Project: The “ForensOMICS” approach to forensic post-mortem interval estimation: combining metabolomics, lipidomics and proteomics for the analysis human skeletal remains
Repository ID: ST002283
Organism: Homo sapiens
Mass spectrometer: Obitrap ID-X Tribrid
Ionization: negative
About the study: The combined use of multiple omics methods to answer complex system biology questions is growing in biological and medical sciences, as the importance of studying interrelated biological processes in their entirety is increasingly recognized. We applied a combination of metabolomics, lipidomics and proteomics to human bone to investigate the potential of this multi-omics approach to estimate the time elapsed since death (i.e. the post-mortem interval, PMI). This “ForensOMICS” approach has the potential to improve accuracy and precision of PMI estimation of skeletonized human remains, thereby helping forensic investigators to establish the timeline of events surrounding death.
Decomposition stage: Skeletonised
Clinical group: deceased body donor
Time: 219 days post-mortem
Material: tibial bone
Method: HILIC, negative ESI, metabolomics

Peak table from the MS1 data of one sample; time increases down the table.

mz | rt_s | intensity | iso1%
871.611 | 498 | 5.2e4 | 58
860.643 | 498 | 4.8e4 | -
741.601 | 498 | 4.2e4 | 63
678.526 | 498 | 4.0e4 | 64
809.615 | 498 | 3.0e4 | -
598.539 | 499 | 1.6e5 | 49
657.539 | 499 | 4.7e4 | -
551.530 | 499 | 4.3e4 | -
615.529 | 499 | 4.2e4 | -
708.532 | 499 | 3.1e4 | -
813.565 | 499 | 2.7e4 | -
630.521 | 499 | 1.5e5 | 52
914.780 | 499 | 5.8e4 | 71
747.426 | 499 | 5.1e4 | -
764.610 | 499 | 3.4e4 | -
904.651 | 500 | 6.0e4 | 52
923.643 | 500 | 6.0e4 | 50
845.632 | 500 | 3.4e4 | 59
714.586 | 500 | 3.2e4 | -
560.884 | 500 | 2.9e4 | -
605.334 | 501 | 5.4e4 | -
733.438 | 501 | 5.2e4 | -
921.597 | 501 | 3.8e4 | -
687.429 | 501 | 3.8e4 | -
1074.801 | 501 | 3.5e4 | 98
956.647 | 501 | 3.0e4 | -
1057.878 | 501 | 2.8e4 | -
520.391 | 501 | 2.8e4 | -
861.579 | 501 | 7.5e4 | 46
1099.715 | 501 | 5.1e4 | -
733.581 | 501 | 3.9e4 | 68
783.564 | 501 | 3.5e4 | 61
929.567 | 501 | 3.3e4 | -
520.848 | 501 | 2.7e4 | -
793.593 | 502 | 1.6e5 | 54
734.520 | 502 | 8.0e4 | 34
789.620 | 502 | 5.1e4 | -
885.669 | 502 | 4.6e4 | 63
618.351 | 502 | 3.3e4 | -
491.400 | 502 | 3.3e4 | -
772.614 | 502 | 1.2e5 | 26
701.591 | 502 | 1.1e5 | 54
761.583 | 502 | 5.4e4 | -
484.328 | 502 | 5.2e4 | -
715.573 | 503 | 9.1e4 | 47
622.539 | 503 | 6.8e4 | 49
897.627 | 503 | 3.7e4 | 60
805.555 | 503 | 3.0e4 | -
1060.699 | 504 | 7.1e4 | 59
700.533 | 504 | 4.2e4 | -
612.511 | 504 | 3.0e4 | 59
841.602 | 505 | 1.2e5 | 56
785.627 | 505 | 7.1e4 | 72
631.601 | 505 | 5.3e4 | 51
858.619 | 505 | 3.7e4 | 59
744.552 | 505 | 7.3e4 | 55
645.591 | 505 | 3.5e4 | -
635.563 | 505 | 2.7e4 | -
763.606 | 506 | 5.9e4 | -
875.598 | 506 | 5.1e4 | -
717.612 | 506 | 4.5e4 | 50
809.617 | 506 | 4.4e4 | -
808.571 | 506 | 3.9e4 | -
759.581 | 506 | 3.8e4 | -
1137.730 | 506 | 3.2e4 | -
699.590 | 507 | 1.4e5 | 42
483.326 | 507 | 1.3e5 | -
684.567 | 507 | 1.1e5 | 52
598.539 | 507 | 1.0e5 | 39
844.412 | 507 | 7.0e4 | -
711.588 | 507 | 6.4e4 | 46
762.585 | 507 | 4.9e4 | -
440.284 | 507 | 3.4e4 | -
775.598 | 507 | 3.2e4 | -
651.368 | 507 | 2.9e4 | -
869.579 | 507 | 2.7e4 | -
748.429 | 507 | 2.8e4 | -
799.427 | 508 | 3.6e4 | -
732.437 | 509 | 1.4e5 | -
537.523 | 509 | 6.6e4 | 50
721.409 | 509 | 5.7e4 | -
789.621 | 509 | 5.5e4 | 64
1007.706 | 509 | 4.9e4 | 87
1017.670 | 509 | 3.8e4 | -
631.524 | 509 | 3.3e4 | -
1163.745 | 509 | 3.0e4 | -
668.581 | 509 | 4.7e4 | -
797.677 | 509 | 2.8e4 | -
628.550 | 510 | 7.4e4 | -
743.580 | 511 | 1.4e5 | 56
588.498 | 511 | 4.9e4 | -
774.614 | 512 | 4.4e4 | 45
377.242 | 512 | 3.2e4 | -
987.785 | 512 | 2.9e4 | -
530.865 | 512 | 2.8e4 | -
1004.712 | 512 | 5.8e4 | 44
797.397 | 512 | 5.1e4 | -
844.631 | 512 | 3.4e4 | -
909.678 | 512 | 2.9e4 | -
618.520 | 513 | 5.4e4 | 42
637.587 | 513 | 3.7e4 | -
574.847 | 513 | 3.2e4 | -
1138.733 | 513 | 2.9e4 | -
790.595 | 513 | 2.8e4 | -
674.462 | 513 | 1.4e5 | 47
800.622 | 513 | 1.1e5 | 52
800.539 | 513 | 4.3e4 | -
644.460 | 513 | 3.7e4 | -
646.458 | 513 | 3.2e4 | -
511.437 | 513 | 2.7e4 | -
521.466 | 514 | 1.2e5 | 47
649.550 | 514 | 8.4e4 | 42
421.278 | 514 | 3.9e4 | -
799.597 | 514 | 3.7e4 | -
704.546 | 514 | 3.7e4 | -
745.588 | 514 | 3.3e4 | -
651.562 | 514 | 3.2e4 | -
1124.551 | 514 | 2.9e4 | -
910.584 | 514 | 2.7e4 | -
629.544 | 514 | 1.4e5 | 37
852.653 | 514 | 6.9e4 | 64
1062.581 | 514 | 6.9e4 | -
644.536 | 514 | 4.8e4 | 51
748.535 | 514 | 4.4e4 | -
698.591 | 514 | 2.9e4 | -
994.593 | 515 | 1.4e5 | 62
726.528 | 515 | 1.1e5 | 55
662.547 | 515 | 8.7e4 | 49
848.590 | 515 | 8.0e4 | 58
988.576 | 515 | 4.9e4 | 78
1130.567 | 515 | 3.8e4 | 53
672.576 | 516 | 1.6e5 | 43
916.578 | 516 | 4.6e4 | 43
686.591 | 516 | 1.5e5 | 40
676.562 | 516 | 9.0e4 | 45
873.668 | 516 | 7.0e4 | 66
1063.584 | 516 | 4.5e4 | -
1056.563 | 516 | 3.8e4 | -
406.305 | 516 | 3.1e4 | -
660.569 | 516 | 2.9e4 | -
1008.734 | 517 | 1.1e5 | -
1075.718 | 517 | 5.8e4 | 62
911.643 | 517 | 4.5e4 | -
741.565 | 517 | 3.2e4 | -
931.615 | 517 | 3.0e4 | -
622.539 | 517 | 2.7e4 | -
642.521 | 518 | 1.0e5 | 51
875.680 | 518 | 4.4e4 | -
545.313 | 518 | 4.4e4 | -
669.540 | 518 | 3.9e4 | -
826.638 | 518 | 3.0e4 | -
705.612 | 519 | 5.0e4 | 43
662.571 | 519 | 4.0e4 | -
631.525 | 519 | 3.2e4 | -
893.664 | 519 | 4.3e4 | -
684.554 | 519 | 3.8e4 | -
633.591 | 519 | 3.3e4 | -
894.654 | 519 | 2.9e4 | -
688.562 | 519 | 2.8e4 | -
1031.685 | 520 | 5.8e4 | 81
750.533 | 520 | 4.5e4 | -
612.388 | 520 | 3.0e4 | -
626.526 | 521 | 1.3e5 | -
632.487 | 521 | 1.2e5 | 46
817.641 | 521 | 1.0e5 | 58
793.594 | 521 | 9.3e4 | 51
356.279 | 521 | 9.0e4 | 24
632.347 | 521 | 2.8e4 | -
489.285 | 521 | 2.7e4 | -
561.345 | 521 | 2.7e4 | -
644.536 | 521 | 8.3e4 | 35
625.558 | 521 | 7.2e4 | 24
615.529 | 521 | 4.1e4 | -
739.536 | 521 | 3.8e4 | -
377.242 | 521 | 3.5e4 | -
757.461 | 521 | 3.2e4 | -
668.464 | 521 | 2.7e4 | -
654.565 | 522 | 9.6e4 | 47
1074.715 | 522 | 9.1e4 | -
749.536 | 522 | 6.0e4 | -
674.394 | 522 | 4.0e4 | -
861.580 | 522 | 3.8e4 | -
751.535 | 522 | 3.5e4 | -
899.684 | 522 | 3.1e4 | -
589.554 | 523 | 9.6e4 | 44
828.672 | 523 | 7.1e4 | 46
838.554 | 523 | 5.5e4 | 63
1142.703 | 523 | 3.2e4 | 80
855.559 | 523 | 2.7e4 | -
733.589 | 523 | 1.1e5 | 49
722.406 | 523 | 5.6e4 | 46
830.578 | 523 | 5.1e4 | -
724.595 | 523 | 3.3e4 | -
755.612 | 523 | 3.1e4 | -
855.630 | 524 | 8.1e4 | 61
852.571 | 524 | 9.4e4 | 44
728.602 | 524 | 6.0e4 | 41
862.659 | 524 | 3.7e4 | -
718.572 | 524 | 3.6e4 | -
723.590 | 525 | 7.3e4 | -
